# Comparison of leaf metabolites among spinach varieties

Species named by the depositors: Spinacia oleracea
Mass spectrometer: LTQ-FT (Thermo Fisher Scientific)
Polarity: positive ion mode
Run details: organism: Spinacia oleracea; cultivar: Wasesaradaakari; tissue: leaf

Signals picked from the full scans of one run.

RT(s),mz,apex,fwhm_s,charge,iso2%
2868,759.574,9.8e3,15,-,-
2868,260.861,8.8e3,12,-,-
2868,764.470,8.2e3,67,-,-
2868,782.448,7.9e3,12,-,-
2869,785.462,2.2e4,93,-,-
2869,636.435,1.1e4,35,-,-
2869,249.206,1.1e4,86,-,-
2869,391.793,1.0e4,41,-,-
2869,382.268,9.7e3,12,-,-
2871,609.264,2.1e4,160,1,-
2871,1214.787,1.2e4,24,-,-
2871,1139.732,1.0e4,17,2,-
2871,391.267,9.4e3,35,-,-
2873,376.044,4.2e4,6,-,-
2873,583.416,3.6e4,16,1,-
2873,393.230,3.5e4,54,2,-
2873,391.279,3.0e4,105,2,-
2873,391.295,2.5e4,10,2,-
2873,764.565,1.4e4,22,1,-
2873,235.165,1.0e4,13,-,-
2873,676.456,1.0e4,26,-,-
2873,782.632,8.6e3,53,-,-
2873,782.661,7.5e3,22,-,-
2874,766.982,2.1e4,34,-,-
2874,599.411,1.7e4,50,-,-
2874,782.478,1.3e4,36,-,-
2874,188.019,1.1e4,8,-,-
2876,1056.812,1.8e4,14,1,-
2876,621.272,1.4e4,53,-,-
2876,712.499,1.3e4,14,-,-
2876,743.544,8.6e3,15,-,-
2877,1094.858,3.6e4,46,1,-
2877,784.559,2.3e4,22,-,-
2877,764.517,1.5e4,13,-,-
2877,260.853,5.8e3,14,-,-
2881,300.714,1.8e4,29,-,-
2881,1133.748,1.2e4,35,-,-
2881,779.518,7.7e3,27,-,-
2882,764.501,2.3e4,55,-,-
2882,806.544,2.3e4,36,-,-
2882,394.311,9.5e3,11,-,-
2882,602.448,9.4e3,24,-,-
2882,292.731,8.4e3,23,-,-
2882,783.470,4.9e3,16,-,-
2884,307.227,1.9e4,36,-,-
2884,300.715,1.8e4,13,2,-
2884,394.320,1.1e4,18,-,-
2884,1184.169,1.0e4,8,-,-
2885,602.439,2.0e4,36,-,-
2885,747.447,1.2e4,14,-,-
2885,373.746,9.3e3,18,-,-
2887,585.470,3.1e4,44,1,-
2887,699.597,2.3e4,56,-,-
2887,1124.536,1.8e4,46,-,-
2887,784.512,6.2e3,10,-,-
2887,601.455,6.0e3,14,-,-
2887,610.304,5.1e3,16,-,-
2889,292.727,2.9e4,31,-,-
2889,817.560,2.7e4,43,1,-
2889,748.525,2.5e4,11,1,54
2889,601.445,2.1e4,24,-,-
2889,747.535,1.9e4,38,-,-
2889,1103.706,1.4e4,88,-,-
2889,292.722,1.1e4,24,-,-
2889,300.709,8.8e3,21,-,-
2889,1356.840,6.4e3,28,-,-
2890,864.585,4.2e4,41,1,-
2890,909.560,2.6e4,33,-,-
2890,807.549,1.2e4,14,-,-
2890,782.487,1.1e4,24,-,-
2892,1494.007,3.2e4,43,-,-
2892,831.575,1.7e4,34,-,-
2892,778.566,1.0e4,34,-,-
2892,601.389,8.3e3,34,-,-
2892,1043.657,6.0e3,10,-,-
2892,781.577,5.7e3,13,-,-
2892,587.472,4.6e3,26,-,-
2893,729.495,2.9e4,38,1,-
2893,1496.016,2.0e4,32,-,-
2893,335.258,1.4e4,48,-,-
2893,1123.541,1.3e4,41,-,-
2893,778.515,1.0e4,48,-,-
2893,835.579,9.3e3,11,-,-
2893,373.747,8.7e3,17,-,-
2893,1215.786,5.7e3,11,-,-
2895,378.042,1.9e4,18,-,-
2897,1356.788,4.7e4,60,-,-
2897,764.503,2.2e4,13,1,-
2897,373.754,1.4e4,36,-,-
2897,1042.783,6.7e3,12,-,-
2898,1495.010,2.9e4,38,-,-
2898,586.440,1.9e4,34,-,-
2898,834.576,1.4e4,34,-,-
2898,910.564,1.3e4,41,-,-
2898,712.500,1.3e4,23,-,-
2898,1288.179,1.3e4,41,-,-
2898,1373.077,1.2e4,15,-,-
2898,588.461,1.0e4,39,-,-
2898,645.585,8.7e3,30,-,-
2900,391.287,3.6e4,32,-,-
2900,792.565,2.3e4,46,-,-
2900,1286.173,2.1e4,44,-,-
2900,618.424,1.8e4,73,-,-
2900,786.493,1.7e4,28,-,-
2900,603.463,7.4e3,36,-,-
2902,1357.791,2.5e4,55,1,-
2902,766.480,2.2e4,65,1,-
2902,292.728,1.5e4,15,2,-
2902,1125.539,1.1e4,38,-,-
2902,304.642,9.2e3,51,-,-
2902,374.256,6.3e3,15,-,-
2902,391.268,5.1e3,27,-,-
2902,643.569,4.6e3,22,-,-
2903,769.488,2.9e4,72,-,-
2903,711.497,2.4e4,51,-,-
2903,1132.742,1.7e4,110,-,-
2903,779.537,1.4e4,21,-,-
2903,700.600,1.2e4,22,-,-
2903,1495.699,1.1e4,46,-,-
2903,1096.866,1.0e4,38,-,-
2903,1497.015,7.3e3,13,-,-
2903,382.268,6.0e3,20,-,-
2905,1287.176,2.0e4,49,-,-
2905,743.543,1.4e4,27,-,-
2905,188.020,1.2e4,10,-,-
2905,765.505,1.2e4,30,-,-
2905,1139.729,1.1e4,38,1,-
2905,793.567,7.8e3,14,-,-
2905,747.549,5.8e3,15,-,-
2907,1122.539,2.2e4,46,-,-
2907,780.540,1.2e4,15,-,-
2907,787.496,7.9e3,22,-,-
2907,292.731,6.5e3,12,-,-
2907,609.242,6.5e3,12,-,-
2907,391.793,4.3e3,17,-,-
2909,376.031,2.1e4,27,-,-
2910,1184.168,1.4e4,36,-,-
2910,391.294,1.3e4,34,2,-
2910,391.789,1.3e4,19,-,-
2910,746.570,9.3e3,37,-,-
2910,643.604,7.0e3,14,-,-
2912,1083.686,2.5e4,113,1,-
2912,759.573,8.8e3,22,-,-
2912,391.781,8.7e3,26,-,-
2912,871.531,6.3e3,27,-,-
2912,380.025,5.2e3,115,-,-
2914,782.479,1.3e4,24,-,-
2914,786.465,1.2e4,37,-,-
2914,470.357,8.3e3,17,-,-
2914,376.049,5.2e3,17,-,-
2914,782.452,5.0e3,26,-,-
2915,772.587,1.4e4,20,-,-
2915,589.244,6.8e3,31,-,-
2915,784.523,6.2e3,17,-,-
2917,189.018,8.6e3,12,-,-
2917,1184.672,6.8e3,7,-,-
2919,236.184,4.0e4,15,-,-
2919,770.491,1.2e4,29,-,-
2919,266.233,1.2e4,12,-,-
2919,188.019,9.6e3,14,-,-
2919,756.571,7.6e3,21,-,-
2919,1118.664,5.2e3,17,-,-
2924,1066.239,2.1e4,15,3,-
2924,610.268,5.0e3,10,-,-
2924,783.483,4.2e3,22,-,-
2925,266.232,1.5e4,31,-,-
2927,738.481,1.7e4,49,-,-
2927,1232.795,5.9e3,7,-,-
2927,759.574,5.6e3,13,-,-
2929,378.029,2.2e4,27,-,-
2929,391.279,1.0e4,32,-,-
2929,1391.849,9.9e3,10,-,-
2932,783.589,1.9e4,20,-,-
2932,811.920,1.2e4,56,-,-
2932,369.255,5.4e3,18,-,-
2932,739.538,2.7e3,20,-,-
2934,394.328,9.9e3,20,-,-
2934,1390.843,9.1e3,63,-,-
2936,1139.587,4.7e3,26,-,-
2936,236.177,4.2e3,13,-,-
2938,236.184,3.5e4,30,-,-
2938,739.484,7.9e3,57,-,-
2938,391.293,6.2e3,24,-,-
2938,1119.661,5.5e3,55,-,-
2940,872.530,3.1e3,20,-,-
2942,541.281,1.8e4,91,-,-
2942,249.181,1.2e4,27,-,-
2942,784.561,6.4e3,31,-,-
2944,409.274,9.4e3,13,-,-
2944,143.118,5.5e3,26,-,-
2947,380.037,5.9e3,15,-,-
2949,1140.591,5.3e3,22,-,-
2951,738.536,5.1e3,47,-,-
2953,540.947,3.3e4,106,-,-
2953,553.261,9.1e3,17,-,-
2953,188.019,9.0e3,26,-,-
2953,610.294,8.0e3,20,-,-
2953,540.599,4.7e3,24,-,-
2954,716.502,4.7e3,15,-,-
2956,768.563,1.5e4,46,1,-
